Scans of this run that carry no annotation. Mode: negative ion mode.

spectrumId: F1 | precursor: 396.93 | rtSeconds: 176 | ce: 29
mass/charge	Abund [%]
181.06	2.2
197.99	100.0

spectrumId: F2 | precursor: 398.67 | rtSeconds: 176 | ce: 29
mass/charge	Abund [%]
198.00	100.0
198.90	63.1

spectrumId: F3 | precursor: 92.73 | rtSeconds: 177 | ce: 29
mass/charge	Abund [%]
92.07	16.5
92.75	100.0

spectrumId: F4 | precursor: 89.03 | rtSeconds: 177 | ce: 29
mass/charge	Abund [%]
87.70	7.2
88.68	100.0

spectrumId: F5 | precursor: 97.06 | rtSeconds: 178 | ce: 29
mass/charge	Abund [%]
52.80	3.5
96.67	100.0

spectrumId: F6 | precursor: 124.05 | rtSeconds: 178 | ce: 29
mass/charge	Abund [%]
59.95	3.1
61.66	100.0
79.66	74.7
80.67	1.2
90.82	2.0
91.81	4.4
92.78	2.8
94.09	3.1
103.89	3.0
104.86	6.3
123.83	39.5

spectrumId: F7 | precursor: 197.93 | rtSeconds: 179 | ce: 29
mass/charge	Abund [%]
71.82	1.6
180.91	100.0
181.96	7.8
197.97	1.2

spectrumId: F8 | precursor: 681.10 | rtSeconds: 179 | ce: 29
mass/charge	Abund [%]
357.32	9.8
518.99	100.0

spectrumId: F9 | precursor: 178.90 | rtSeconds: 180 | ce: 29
mass/charge	Abund [%]
86.74	16.1
88.65	51.2
100.96	5.1
106.68	8.7
112.82	13.9
116.97	8.4
118.80	42.8
124.77	6.5
130.78	27.3
132.81	7.2
134.25	16.0
134.96	31.6
142.99	64.1
148.93	10.6
149.94	4.6
151.06	7.9
160.88	100.0
178.99	6.3

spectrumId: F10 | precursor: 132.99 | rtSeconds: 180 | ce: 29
mass/charge	Abund [%]
87.90	0.5
88.85	1.3
99.86	0.7
100.91	0.9
113.86	0.6
114.96	5.3
132.89	100.0

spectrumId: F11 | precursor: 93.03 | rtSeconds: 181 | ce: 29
mass/charge	Abund [%]
91.83	12.9
92.79	100.0

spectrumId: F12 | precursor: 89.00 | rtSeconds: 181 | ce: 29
mass/charge	Abund [%]
88.77	100.0

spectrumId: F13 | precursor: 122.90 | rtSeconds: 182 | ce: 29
mass/charge	Abund [%]
59.84	3.7
60.89	0.6
77.87	6.3
92.90	1.2
93.89	2.1
103.84	5.2
104.88	2.7
122.84	100.0

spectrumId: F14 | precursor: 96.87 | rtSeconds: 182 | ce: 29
mass/charge	Abund [%]
52.80	2.9
96.61	100.0

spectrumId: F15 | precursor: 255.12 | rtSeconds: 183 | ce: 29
mass/charge	Abund [%]
167.96	5.1
170.97	1.2
193.05	2.3
209.84	2.1
211.03	10.5
211.95	36.9
213.11	5.8
222.91	3.2
224.90	2.0
227.16	1.4
228.20	2.4
236.12	1.9
237.24	8.8
238.27	2.0
239.97	100.0
241.05	19.9
242.08	3.7
255.12	59.4

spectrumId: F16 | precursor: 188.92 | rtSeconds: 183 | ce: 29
mass/charge	Abund [%]
144.77	100.0
145.82	2.0

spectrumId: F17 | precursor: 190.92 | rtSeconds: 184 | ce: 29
mass/charge	Abund [%]
144.76	2.9
145.91	14.4
146.72	100.0
147.77	3.5

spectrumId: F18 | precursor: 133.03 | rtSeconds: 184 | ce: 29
mass/charge	Abund [%]
105.01	0.8
113.94	0.8
114.90	5.4
132.85	100.0

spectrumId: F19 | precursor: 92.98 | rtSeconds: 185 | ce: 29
mass/charge	Abund [%]
91.83	10.9
92.81	100.0

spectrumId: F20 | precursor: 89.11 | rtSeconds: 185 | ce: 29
mass/charge	Abund [%]
58.89	0.1
88.77	100.0

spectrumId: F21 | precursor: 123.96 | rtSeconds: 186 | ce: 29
mass/charge	Abund [%]
59.82	4.1
61.63	100.0
79.15	18.7
79.77	48.2
90.66	2.4
91.90	4.3
94.86	1.1
104.00	4.8
104.92	12.5
105.89	3.0
107.96	1.5
124.00	40.4

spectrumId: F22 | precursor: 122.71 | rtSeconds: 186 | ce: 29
mass/charge	Abund [%]
58.51	2.2
59.81	2.6
77.68	4.4
93.96	3.3
103.88	2.6
104.95	2.5
122.78	100.0

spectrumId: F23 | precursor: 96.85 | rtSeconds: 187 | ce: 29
mass/charge	Abund [%]
52.76	4.3
96.67	100.0

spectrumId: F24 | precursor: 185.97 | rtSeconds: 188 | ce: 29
mass/charge	Abund [%]
89.94	10.7
90.82	20.6
91.87	22.9
92.85	17.1
122.97	16.9
123.99	18.9
125.08	49.2
134.77	9.7
140.13	11.2
140.97	47.5
141.95	9.4
145.92	10.6
146.98	32.9
147.83	40.8
153.87	9.5
165.86	35.1
166.88	100.0
167.87	49.4

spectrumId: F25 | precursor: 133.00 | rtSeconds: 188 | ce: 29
mass/charge	Abund [%]
87.87	0.7
88.81	1.5
114.00	1.1
114.87	5.2
132.96	100.0

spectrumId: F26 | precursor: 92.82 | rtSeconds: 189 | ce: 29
mass/charge	Abund [%]
73.96	0.1
90.00	0.1
92.79	100.0

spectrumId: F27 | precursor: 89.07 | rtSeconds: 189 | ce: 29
mass/charge	Abund [%]
87.87	11.4
88.75	100.0

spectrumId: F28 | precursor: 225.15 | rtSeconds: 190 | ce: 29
mass/charge	Abund [%]
98.74	3.0
162.94	4.4
179.00	6.5
179.90	1.0
181.00	24.2
182.07	4.5
207.04	100.0
208.07	11.9
225.05	1.8

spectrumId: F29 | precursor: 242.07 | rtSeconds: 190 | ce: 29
mass/charge	Abund [%]
224.93	100.0
225.89	6.6

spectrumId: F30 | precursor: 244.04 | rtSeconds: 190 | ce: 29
mass/charge	Abund [%]
225.87	8.6
226.92	100.0
227.89	5.7

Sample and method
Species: Nicotiana tabacum
Preparation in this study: Lyophilized leaf (6 mg) extracted in methanol with recovery standards on a MicroLab STAR system; split for LC and GC. LC-MS on Thermo LTQ in positive and negative ion modes.
Sample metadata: method: LC-MS negative ion mode, Thermo LTQ; strain: White Burley; material: leaf
Project: M-CMV infected Nicotiana tabacum
Repository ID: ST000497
